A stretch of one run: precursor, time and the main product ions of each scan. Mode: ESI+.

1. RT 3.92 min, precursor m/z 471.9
471.9 [100]
177.0 [33]
383.8 [31]
347.1 [23]
430.5 [23]
149.9 [22]
102.0 [21]
334.6 [21]
360.6 [21]
366.0 [21]
469.9 [21]
391.1 [21]
124.0 [20]
146.5 [20]

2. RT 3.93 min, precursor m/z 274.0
198.8 [100]
234.8 [83]
216.8 [65]
235.7 [61]
84.2 [49]
84.6 [47]
200.8 [47]
273.9 [42]
106.0 [40]
208.8 [39]
226.9 [39]
112.9 [38]
248.7 [37]
254.1 [35]

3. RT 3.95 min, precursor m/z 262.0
200.0 [100]
216.8 [75]
198.8 [74]
102.0 [62]
236.7 [60]
120.9 [52]
65.6 [48]
152.8 [48]
194.8 [48]
156.0 [46]
115.9 [45]
140.5 [45]
99.0 [44]
242.9 [43]

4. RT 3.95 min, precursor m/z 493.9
493.9 [100]
383.2 [27]
400.5 [26]
384.9 [26]
398.5 [26]
415.0 [25]
436.5 [25]
48.8 [24]
486.4 [24]
386.6 [23]
359.6 [22]
302.6 [21]
389.0 [21]
178.0 [21]

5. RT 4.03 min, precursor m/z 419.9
331.6 [100]
360.1 [55]
240.7 [52]
199.9 [48]
362.6 [48]
253.7 [47]
315.1 [44]
320.6 [43]
327.1 [43]
368.6 [43]
265.7 [42]
177.9 [40]
220.7 [40]
242.4 [39]

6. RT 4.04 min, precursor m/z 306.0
244.0 [100]
156.0 [69]
260.7 [66]
146.0 [63]
132.5 [46]
269.7 [45]
299.7 [45]
132.0 [43]
59.5 [43]
239.7 [41]
144.0 [40]
194.9 [39]
224.7 [38]
102.7 [37]

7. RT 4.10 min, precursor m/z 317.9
318.0 [100]
205.0 [66]
301.9 [45]
294.7 [43]
194.8 [42]
180.9 [41]
259.7 [40]
139.5 [39]
178.0 [38]
194.9 [38]
266.3 [38]
239.8 [37]
248.9 [34]
158.9 [33]

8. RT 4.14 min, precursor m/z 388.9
388.9 [100]
205.0 [33]
333.0 [31]
276.7 [28]
171.9 [26]
288.6 [24]
45.2 [23]
173.9 [23]
300.9 [22]
334.7 [22]
211.9 [21]
233.2 [21]
84.1 [20]
282.6 [20]

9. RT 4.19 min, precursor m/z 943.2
943.2 [100]
766.3 [34]
789.5 [27]
731.0 [26]
826.4 [23]
604.2 [23]
806.0 [21]
841.9 [21]
222.9 [20]
841.1 [17]
833.9 [16]
709.1 [13]
689.7 [12]
761.0 [9]

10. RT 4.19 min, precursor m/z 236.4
234.7 [100]
203.3 [48]
214.8 [44]
152.8 [41]
223.3 [41]
139.0 [40]
152.8 [39]
131.9 [38]
148.9 [38]
126.5 [37]
65.9 [36]
196.8 [36]
187.9 [36]
196.8 [36]

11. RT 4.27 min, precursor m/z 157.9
97.9 [100]
142.9 [89]
104.0 [66]
102.0 [58]
134.4 [58]
124.9 [51]
90.9 [50]
113.4 [44]
98.4 [43]
88.9 [42]
134.8 [41]
115.3 [39]
116.8 [38]
152.8 [37]

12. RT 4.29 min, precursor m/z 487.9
487.9 [100]
141.9 [53]
313.2 [53]
392.5 [48]
209.8 [47]
372.0 [46]
396.5 [46]
140.9 [46]
332.6 [46]
318.9 [44]
470.0 [42]
415.1 [41]
205.4 [40]
278.7 [40]

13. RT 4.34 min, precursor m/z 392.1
194.3 [100]
195.3 [92]
284.6 [64]
311.6 [58]
231.8 [58]
195.8 [53]
255.0 [50]
336.2 [47]
162.9 [44]
290.2 [44]
196.3 [43]
258.7 [43]
372.6 [43]
230.8 [42]

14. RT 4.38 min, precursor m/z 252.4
234.8 [100]
252.7 [32]
129.0 [26]
224.4 [23]
92.9 [22]
209.8 [22]
216.8 [21]
232.7 [21]
179.0 [20]
198.9 [20]
191.8 [20]
211.0 [19]
130.9 [19]
169.9 [19]

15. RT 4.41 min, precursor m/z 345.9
229.9 [100]
286.0 [24]
230.9 [18]
346.0 [13]
287.0 [11]
345.9 [11]
135.0 [9]
279.7 [8]
173.9 [8]
324.3 [8]
131.3 [8]
252.4 [8]
260.7 [8]
284.7 [7]

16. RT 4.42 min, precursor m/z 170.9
134.8 [100]
116.8 [72]
163.8 [33]
84.9 [31]
120.8 [28]
152.8 [28]
139.9 [27]
68.6 [26]
156.8 [24]
100.9 [24]
146.8 [22]
141.8 [16]
170.8 [16]

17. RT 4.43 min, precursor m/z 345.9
229.9 [100]
173.9 [38]
158.0 [21]
215.7 [16]
178.9 [15]
260.7 [14]
266.7 [14]
188.7 [14]
158.3 [14]
198.9 [13]
214.7 [13]
230.9 [13]
55.3 [13]
116.0 [12]

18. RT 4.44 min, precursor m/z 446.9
446.9 [100]
276.8 [34]
331.7 [32]
343.1 [31]
300.0 [31]
374.1 [30]
303.6 [27]
316.8 [25]
301.8 [25]
356.0 [25]
185.0 [24]
325.6 [24]
284.6 [23]
343.6 [23]

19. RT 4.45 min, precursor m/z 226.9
101.9 [100]
138.8 [99]
184.8 [60]
174.8 [56]
117.0 [45]
79.2 [43]
116.8 [43]
163.8 [43]
193.8 [43]
158.8 [41]
108.4 [41]
120.9 [41]
166.8 [40]
174.8 [40]

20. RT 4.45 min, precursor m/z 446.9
446.9 [100]
254.2 [17]
177.0 [16]
392.0 [16]
369.5 [15]
238.7 [13]
314.6 [13]
159.9 [13]
52.1 [12]
262.9 [12]
173.0 [12]
308.9 [12]
324.8 [12]
354.6 [12]

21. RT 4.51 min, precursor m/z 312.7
312.9 [100]
294.7 [58]
209.9 [47]
300.6 [43]
102.9 [42]
258.8 [41]
295.7 [41]
202.9 [40]
263.9 [38]
270.9 [38]
166.8 [37]
156.8 [36]
244.4 [36]
294.7 [36]

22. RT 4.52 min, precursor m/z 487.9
487.9 [100]
469.9 [14]
332.8 [12]
411.5 [12]
388.5 [12]
428.5 [12]
393.5 [10]
398.0 [10]
370.6 [10]
350.6 [10]
378.5 [10]
413.9 [10]
447.5 [10]
370.7 [9]

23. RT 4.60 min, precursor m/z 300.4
252.4 [100]
196.4 [98]
232.7 [88]
240.2 [88]
243.4 [88]
224.4 [84]
244.4 [84]
242.4 [83]
45.1 [81]
210.9 [81]
251.7 [81]
129.0 [80]
231.4 [77]
224.8 [75]

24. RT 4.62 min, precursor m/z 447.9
268.0 [100]
131.9 [67]
95.3 [62]
383.5 [62]
444.9 [62]
150.1 [61]
374.1 [60]
302.2 [59]
216.8 [58]
255.0 [55]
279.6 [50]
256.9 [49]
413.8 [49]
165.1 [48]

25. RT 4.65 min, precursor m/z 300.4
212.5 [100]
243.4 [69]
252.9 [67]
98.9 [62]
230.4 [61]
248.7 [58]
203.9 [56]
261.4 [56]
156.5 [55]
154.9 [54]
194.7 [54]
215.9 [52]
281.7 [52]
185.8 [51]

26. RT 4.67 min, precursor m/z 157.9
106.9 [100]
124.9 [74]
134.8 [62]
88.9 [50]
116.8 [44]
97.9 [39]
115.9 [38]
142.9 [38]
133.9 [38]
98.4 [32]
138.8 [30]
97.9 [29]
87.8 [26]
120.8 [26]

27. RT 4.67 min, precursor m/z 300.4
243.4 [100]
252.4 [53]
203.4 [45]
221.5 [44]
262.2 [42]
260.7 [40]
230.4 [40]
252.5 [39]
270.3 [38]
244.9 [37]
219.4 [36]
243.2 [36]
198.4 [34]
183.8 [33]

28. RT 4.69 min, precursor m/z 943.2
943.2 [100]
901.5 [44]
677.2 [44]
926.4 [37]
800.9 [36]
435.0 [34]
769.0 [34]
131.2 [33]
274.9 [30]
787.5 [30]
808.0 [29]
460.5 [28]
778.3 [28]
288.7 [25]

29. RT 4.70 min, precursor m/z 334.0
228.0 [100]
272.0 [57]
109.0 [36]
210.0 [35]
290.6 [34]
262.9 [28]
287.7 [28]
218.7 [27]
221.4 [27]
244.7 [27]
245.7 [27]
254.7 [25]
116.9 [25]
212.9 [25]

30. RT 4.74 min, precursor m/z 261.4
215.0 [100]
214.0 [92]
226.7 [89]
236.7 [81]
207.4 [66]
246.7 [60]
127.0 [50]
243.0 [49]
193.4 [48]
115.9 [46]
162.8 [46]
244.7 [46]
177.9 [45]
254.7 [45]

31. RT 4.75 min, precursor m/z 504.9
504.9 [100]
504.8 [17]
360.5 [11]
400.5 [11]
262.9 [11]
417.5 [10]
467.9 [10]
483.5 [9]
484.9 [9]
406.5 [9]
354.9 [8]
317.7 [8]
277.9 [8]
398.0 [8]

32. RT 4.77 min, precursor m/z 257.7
218.7 [100]
200.8 [52]
254.7 [47]
128.0 [36]
246.9 [34]
236.8 [32]
236.8 [30]
253.7 [30]
147.0 [29]
248.7 [29]
71.1 [28]
98.9 [27]
152.8 [27]
256.0 [27]

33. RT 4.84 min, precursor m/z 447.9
337.0 [100]
211.0 [43]
157.0 [37]
213.0 [34]
157.9 [34]
212.0 [32]
199.0 [31]
147.0 [30]
411.9 [30]
226.9 [29]
319.0 [28]
320.0 [28]
309.0 [27]
195.4 [23]

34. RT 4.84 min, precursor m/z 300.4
243.4 [100]
252.4 [50]
243.9 [44]
252.9 [25]
218.4 [22]
225.4 [21]
194.7 [19]
196.4 [19]
229.4 [19]
105.0 [18]
213.4 [16]
107.0 [15]
206.4 [14]
223.4 [13]

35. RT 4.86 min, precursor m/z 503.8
503.8 [100]
389.5 [18]
457.9 [18]
446.6 [16]
230.1 [15]
351.1 [15]
470.4 [15]
319.7 [15]
149.0 [14]
446.5 [14]
422.6 [14]
385.2 [14]
452.7 [14]
125.9 [13]

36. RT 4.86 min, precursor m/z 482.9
319.0 [100]
411.9 [96]
337.0 [81]
348.3 [42]
236.9 [39]
390.7 [39]
316.3 [37]
226.9 [36]
310.6 [36]
225.0 [35]
389.1 [34]
129.4 [32]
170.8 [32]
197.0 [32]

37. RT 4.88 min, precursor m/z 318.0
256.0 [100]
257.0 [59]
318.0 [52]
102.0 [28]
212.1 [20]
194.7 [16]
233.2 [14]
257.1 [13]
231.4 [13]
131.9 [12]
251.7 [12]
307.6 [12]
222.7 [12]
110.8 [11]

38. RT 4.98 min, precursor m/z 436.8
436.8 [100]
366.5 [23]
436.9 [22]
343.1 [21]
305.6 [21]
377.5 [20]
198.9 [20]
278.6 [20]
108.0 [19]
272.7 [19]
281.7 [19]
152.9 [18]
120.9 [17]
351.6 [17]

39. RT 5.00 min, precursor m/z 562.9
562.9 [100]
331.7 [24]
355.5 [23]
562.8 [21]
170.9 [20]
327.4 [19]
371.6 [19]
512.8 [19]
528.3 [19]
250.0 [18]
413.9 [18]
457.4 [18]
321.6 [18]
326.6 [18]

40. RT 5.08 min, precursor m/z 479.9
296.0 [100]
397.5 [59]
227.0 [57]
475.2 [50]
451.8 [49]
397.5 [48]
226.9 [47]
157.9 [45]
165.0 [45]
435.9 [45]
405.5 [44]
151.0 [44]
253.0 [42]
370.6 [42]

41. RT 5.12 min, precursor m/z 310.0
276.7 [100]
143.3 [70]
232.7 [59]
135.0 [58]
261.7 [57]
123.0 [54]
156.8 [53]
255.2 [52]
270.7 [51]
167.0 [49]
182.7 [47]
234.7 [47]
281.8 [47]
149.9 [45]

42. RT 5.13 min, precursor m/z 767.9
183.9 [100]
478.3 [49]
118.4 [47]
645.7 [45]
143.0 [43]
252.7 [43]
767.9 [43]
467.5 [37]
631.0 [37]
726.8 [37]
636.3 [36]
682.9 [36]
456.9 [33]
747.7 [27]

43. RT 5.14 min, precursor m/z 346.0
284.1 [100]
182.8 [50]
146.9 [47]
187.3 [47]
256.0 [47]
305.4 [47]
308.6 [43]
230.7 [41]
234.8 [40]
250.7 [39]
205.9 [38]
270.2 [38]
102.0 [37]
160.9 [36]

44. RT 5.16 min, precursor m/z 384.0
384.0 [100]
360.0 [42]
299.6 [41]
124.9 [33]
230.7 [31]
232.7 [31]
246.2 [31]
284.9 [30]
294.6 [30]
136.9 [29]
226.1 [28]
239.0 [28]
254.9 [28]
145.0 [27]

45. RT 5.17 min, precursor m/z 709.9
436.8 [100]
525.5 [23]
576.4 [23]
339.0 [21]
437.8 [21]
556.4 [21]
541.9 [19]
392.3 [18]
591.3 [18]
498.4 [18]
183.6 [17]
588.8 [17]
554.7 [16]
628.2 [16]

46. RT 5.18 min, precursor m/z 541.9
183.9 [100]
339.2 [39]
368.2 [28]
375.2 [28]
477.9 [25]
322.6 [23]
331.1 [23]
58.1 [22]
122.9 [22]
406.5 [22]
538.0 [22]
312.2 [21]
330.2 [20]
400.0 [20]

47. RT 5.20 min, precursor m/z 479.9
296.0 [100]
300.0 [56]
282.0 [46]
329.1 [41]
398.5 [40]
214.7 [37]
384.8 [37]
252.1 [35]
327.8 [34]
187.9 [33]
188.9 [33]
300.8 [33]
264.0 [33]
463.4 [33]

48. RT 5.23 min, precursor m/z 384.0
384.0 [100]
166.9 [17]
276.7 [17]
288.6 [15]
51.0 [14]
269.7 [14]
135.9 [14]
286.9 [13]
222.8 [13]
251.7 [12]
316.0 [12]
84.7 [12]
327.6 [12]
298.9 [11]

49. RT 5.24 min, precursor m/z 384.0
384.0 [100]
196.8 [21]
301.2 [20]
202.8 [20]
120.3 [19]
234.7 [19]
337.8 [18]
384.0 [18]
190.9 [18]
228.7 [18]
174.9 [15]
230.7 [15]
306.6 [15]
252.9 [15]

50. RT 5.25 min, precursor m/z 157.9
142.9 [100]
152.8 [59]
88.9 [53]
118.9 [50]
146.0 [48]
115.9 [45]
139.9 [45]
136.8 [44]
154.3 [42]
109.0 [41]
116.8 [38]
120.8 [32]
133.9 [32]
134.8 [32]

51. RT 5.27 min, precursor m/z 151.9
116.8 [100]
104.9 [88]
122.9 [54]
137.9 [52]
64.8 [50]
86.9 [50]
125.4 [50]
79.7 [50]
116.9 [50]
123.9 [48]
97.9 [44]
99.9 [44]
75.8 [43]
134.0 [43]

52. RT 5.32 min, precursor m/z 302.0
302.0 [100]
106.0 [51]
284.1 [36]
125.0 [33]
204.8 [29]
216.9 [29]
241.1 [29]
107.0 [27]
256.0 [27]
226.1 [26]
229.8 [25]
236.9 [25]
245.7 [25]
120.9 [25]

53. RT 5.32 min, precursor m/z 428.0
428.0 [100]
337.8 [18]
427.9 [17]
270.0 [16]
260.8 [16]
225.4 [15]
217.3 [15]
285.0 [15]
158.8 [14]
269.7 [13]
365.5 [13]
332.9 [13]
361.6 [13]
359.6 [13]

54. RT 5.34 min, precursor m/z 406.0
300.0 [100]
212.1 [40]
344.0 [33]
256.0 [26]
257.0 [22]
206.9 [20]
88.1 [20]
149.0 [19]
406.0 [19]
373.6 [18]
214.6 [17]
276.8 [17]
136.0 [16]
158.0 [15]

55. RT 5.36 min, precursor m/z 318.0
256.0 [100]
316.1 [46]
318.0 [32]
253.8 [25]
198.8 [25]
194.7 [24]
314.6 [24]
168.0 [23]
118.0 [22]
165.2 [22]
237.2 [22]
272.1 [22]
212.1 [21]
106.0 [20]

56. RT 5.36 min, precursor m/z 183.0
133.9 [100]
142.9 [90]
174.8 [69]
120.9 [57]
124.9 [50]
143.9 [50]
170.0 [49]
106.9 [47]
120.9 [47]
116.4 [44]
156.8 [40]
158.8 [39]
75.2 [37]
88.9 [36]

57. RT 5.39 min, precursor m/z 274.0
198.8 [100]
234.8 [79]
232.7 [44]
256.4 [44]
261.2 [43]
172.8 [41]
262.2 [40]
142.0 [39]
191.8 [39]
272.1 [37]
107.0 [35]
216.8 [35]
165.0 [35]
217.8 [35]

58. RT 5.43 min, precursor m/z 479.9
318.0 [100]
282.0 [98]
183.9 [85]
381.0 [85]
161.0 [58]
161.9 [43]
238.6 [40]
320.9 [40]
300.0 [39]
184.6 [38]
404.5 [38]
409.9 [37]
426.5 [37]
267.0 [36]

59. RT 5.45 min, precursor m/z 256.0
217.7 [100]
256.0 [96]
234.8 [71]
208.8 [67]
121.9 [62]
221.7 [62]
220.7 [61]
158.8 [59]
105.4 [58]
234.7 [58]
200.8 [57]
232.7 [56]
203.7 [54]
214.1 [53]

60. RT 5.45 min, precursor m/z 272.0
104.0 [100]
234.7 [78]
148.9 [50]
53.5 [49]
111.0 [47]
145.9 [46]
229.9 [45]
252.9 [45]
136.8 [43]
269.7 [43]
252.8 [42]
231.7 [41]
156.9 [40]
162.8 [40]

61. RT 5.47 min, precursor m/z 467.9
183.9 [100]
104.0 [32]
391.6 [25]
58.7 [24]
299.8 [24]
347.1 [22]
220.1 [22]
309.9 [22]
342.1 [22]
346.1 [22]
192.8 [21]
229.0 [21]
76.1 [20]
382.1 [19]

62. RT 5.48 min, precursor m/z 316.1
198.8 [100]
269.7 [66]
225.2 [59]
316.0 [57]
197.9 [54]
114.9 [52]
230.2 [52]
257.7 [52]
106.0 [50]
298.0 [49]
66.5 [48]
295.7 [48]
176.8 [47]
107.0 [46]

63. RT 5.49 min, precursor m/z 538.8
183.9 [100]
310.0 [55]
451.1 [40]
360.6 [38]
420.9 [38]
329.6 [37]
387.5 [37]
271.0 [36]
169.1 [35]
68.7 [34]
339.2 [34]
423.0 [34]
290.9 [33]
469.8 [33]

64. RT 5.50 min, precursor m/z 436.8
436.8 [100]
302.9 [26]
171.4 [16]
351.8 [16]
434.9 [15]
186.9 [14]
359.1 [13]
249.0 [13]
268.9 [13]
323.1 [13]
325.1 [13]
370.5 [13]
255.9 [12]
390.5 [11]

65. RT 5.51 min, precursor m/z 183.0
142.9 [100]
124.9 [48]
133.9 [48]
152.8 [45]
115.9 [43]
88.9 [42]
139.8 [42]
125.4 [39]
113.9 [38]
138.8 [38]
120.8 [37]
104.9 [34]
97.9 [32]
156.8 [32]

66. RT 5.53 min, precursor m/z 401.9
173.9 [100]
229.9 [90]
230.9 [34]
132.0 [25]
174.9 [24]
86.3 [18]
286.0 [18]
102.0 [16]
202.9 [16]
283.9 [16]
334.1 [16]
142.2 [15]
158.0 [15]
245.7 [15]

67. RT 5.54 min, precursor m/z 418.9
418.9 [100]
226.3 [50]
49.2 [47]
348.9 [47]
322.6 [43]
299.7 [41]
348.5 [41]
363.9 [39]
320.6 [38]
173.0 [36]
353.7 [36]
323.6 [35]
344.8 [35]
356.9 [35]

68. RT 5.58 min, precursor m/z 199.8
174.8 [100]
120.9 [51]
156.8 [37]
155.9 [34]
138.8 [33]
176.8 [30]
176.9 [25]
159.9 [23]
78.7 [22]
156.9 [21]
132.7 [19]
157.9 [19]
199.8 [19]
114.8 [18]

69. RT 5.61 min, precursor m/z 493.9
183.9 [100]
491.8 [19]
104.0 [16]
76.9 [13]
385.5 [12]
151.9 [11]
208.9 [11]
250.7 [11]
255.0 [11]
109.0 [10]
439.9 [10]
125.9 [10]
215.0 [10]
314.0 [10]

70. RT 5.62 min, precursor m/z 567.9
183.9 [100]
564.6 [26]
146.9 [23]
483.1 [18]
383.9 [18]
109.6 [18]
262.7 [18]
48.4 [17]
121.0 [17]
184.9 [16]
383.5 [16]
437.8 [16]
302.1 [16]
430.0 [16]

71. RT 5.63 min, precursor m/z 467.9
183.9 [100]
184.9 [19]
338.0 [19]
78.3 [18]
129.2 [17]
172.3 [17]
103.4 [16]
105.0 [15]
126.9 [15]
247.7 [15]
157.3 [15]
291.1 [15]
125.9 [14]
123.0 [13]

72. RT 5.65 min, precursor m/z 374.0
312.1 [100]
374.0 [53]
149.9 [46]
356.0 [43]
236.9 [37]
256.7 [35]
330.9 [35]
80.5 [34]
230.7 [34]
97.3 [32]
148.5 [32]
255.7 [32]
291.7 [32]
321.8 [32]

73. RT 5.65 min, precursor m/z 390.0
328.0 [100]
390.0 [41]
372.0 [25]
132.0 [22]
159.8 [18]
156.9 [16]
194.0 [16]
262.4 [16]
274.1 [14]
243.7 [14]
315.1 [14]
150.9 [13]
232.9 [13]
45.3 [13]

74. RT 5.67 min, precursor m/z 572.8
572.8 [100]
142.8 [63]
178.0 [19]
220.9 [19]
408.5 [18]
427.9 [18]
472.9 [18]
183.9 [17]
186.0 [17]
384.9 [17]
134.9 [16]
211.9 [16]
292.6 [16]
432.9 [16]

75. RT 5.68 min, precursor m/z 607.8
584.8 [100]
602.8 [37]
548.8 [33]
566.8 [28]
567.8 [28]
584.8 [26]
585.8 [26]
364.6 [20]
456.4 [19]
379.0 [18]
435.5 [17]
587.8 [17]
445.6 [17]
549.8 [17]

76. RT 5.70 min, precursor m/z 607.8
436.8 [100]
584.8 [73]
602.8 [66]
548.8 [55]
510.9 [47]
458.9 [46]
164.8 [44]
521.4 [41]
532.8 [41]
161.0 [38]
325.0 [38]
450.9 [37]
491.8 [34]
519.4 [32]

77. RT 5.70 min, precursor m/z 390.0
328.0 [100]
390.0 [76]
284.1 [61]
317.7 [33]
180.9 [29]
230.8 [29]
308.8 [29]
390.0 [29]
262.9 [27]
102.0 [27]
279.0 [26]
284.9 [26]
389.9 [26]
360.9 [26]

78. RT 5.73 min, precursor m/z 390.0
328.0 [100]
390.0 [44]
148.9 [32]
284.0 [26]
132.0 [22]
178.9 [21]
173.9 [20]
256.4 [19]
370.6 [19]
147.0 [18]
182.3 [17]
234.8 [17]
373.9 [17]
300.6 [17]

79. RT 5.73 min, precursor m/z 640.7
282.8 [100]
437.8 [67]
436.8 [55]
264.8 [24]
283.8 [20]
451.6 [19]
429.9 [19]
190.0 [17]
131.0 [17]
436.1 [16]
484.2 [16]
401.5 [16]
201.0 [16]
360.9 [16]

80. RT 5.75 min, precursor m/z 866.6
452.8 [100]
453.8 [32]
764.3 [15]
709.6 [13]
453.7 [13]
454.8 [13]
453.9 [12]
318.1 [12]
297.8 [11]
243.2 [10]
452.9 [10]
422.0 [10]
436.8 [9]
262.5 [8]

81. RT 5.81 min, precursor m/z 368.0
368.0 [100]
176.9 [14]
177.9 [12]
143.3 [11]
257.5 [11]
299.7 [11]
310.7 [11]
322.0 [11]
359.6 [11]
320.5 [10]
297.7 [10]
300.6 [10]
305.8 [9]
87.5 [9]

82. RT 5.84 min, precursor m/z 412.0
412.0 [100]
119.0 [16]
332.8 [8]
163.9 [7]
181.0 [7]
257.9 [7]
142.9 [7]
240.9 [7]
359.9 [7]
370.6 [7]
224.9 [7]
102.9 [7]
300.5 [7]
292.7 [6]

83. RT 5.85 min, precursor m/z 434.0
328.0 [100]
434.0 [66]
102.2 [54]
372.0 [52]
161.7 [39]
268.4 [36]
372.9 [35]
396.5 [34]
117.0 [32]
144.2 [32]
244.9 [32]
284.0 [32]
390.6 [32]
160.9 [31]

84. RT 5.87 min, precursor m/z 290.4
183.9 [100]
239.9 [96]
166.4 [68]
204.9 [50]
126.9 [49]
284.6 [48]
157.9 [46]
248.8 [45]
208.9 [44]
111.4 [44]
221.8 [44]
95.0 [43]
118.8 [43]
148.9 [43]

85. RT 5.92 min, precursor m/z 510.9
510.8 [100]
183.9 [43]
402.5 [39]
224.0 [36]
380.7 [36]
508.8 [36]
436.8 [34]
507.9 [33]
291.9 [31]
479.8 [30]
284.0 [30]
397.7 [29]
424.8 [28]
232.8 [25]

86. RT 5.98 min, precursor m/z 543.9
183.9 [100]
184.9 [16]
540.9 [12]
482.9 [11]
525.9 [10]
104.0 [10]
51.0 [9]
141.1 [9]
348.2 [9]
372.3 [9]
95.8 [9]
282.7 [9]
362.9 [9]
395.1 [9]

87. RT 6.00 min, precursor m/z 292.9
138.4 [100]
165.0 [61]
251.7 [59]
126.9 [56]
129.4 [55]
130.0 [55]
158.8 [54]
258.8 [52]
136.9 [49]
250.0 [49]
50.7 [48]
102.8 [45]
148.0 [45]
195.8 [45]

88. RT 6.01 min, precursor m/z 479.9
183.9 [100]
104.0 [65]
339.0 [58]
130.0 [29]
109.0 [26]
347.8 [26]
384.8 [23]
384.8 [23]
114.4 [22]
123.0 [22]
321.1 [22]
222.9 [21]
383.7 [21]
181.0 [21]

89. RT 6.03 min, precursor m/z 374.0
312.1 [100]
374.0 [41]
313.1 [25]
255.0 [23]
361.7 [18]
141.9 [16]
184.9 [15]
183.9 [14]
154.8 [14]
177.2 [14]
230.4 [14]
156.8 [14]
254.9 [14]
262.0 [13]

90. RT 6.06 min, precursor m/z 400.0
338.1 [100]
400.0 [94]
202.1 [43]
239.8 [43]
223.0 [40]
275.3 [40]
158.9 [38]
148.4 [37]
330.9 [37]
364.0 [37]
259.5 [36]
294.9 [36]
339.1 [36]
276.7 [35]

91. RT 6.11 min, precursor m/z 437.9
266.1 [100]
363.9 [34]
284.1 [33]
334.9 [33]
267.1 [31]
308.9 [23]
282.5 [22]
190.8 [21]
108.0 [20]
210.9 [20]
62.4 [19]
249.6 [19]
115.0 [19]
124.9 [17]

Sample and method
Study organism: Bryozoans and Tunicates
Acquired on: maXis
Study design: Benthic interaction samples (mostly bryozoans and tunicates) were collected from ARMS plates in Moorea.
Preparation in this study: Extracted with ethyl acetate and methanol; UPLC-MS/MS on a Bruker maXis qTOF.
Extract: ethyl acetate and methanol
Method: UPLC-MS/MS qTOF maXis
Setting: ARMS plates, Moorea, Pacific Ocean
Dataset: Moorea Interactions 2014 UPLC-MS/MS qTOF Maxis
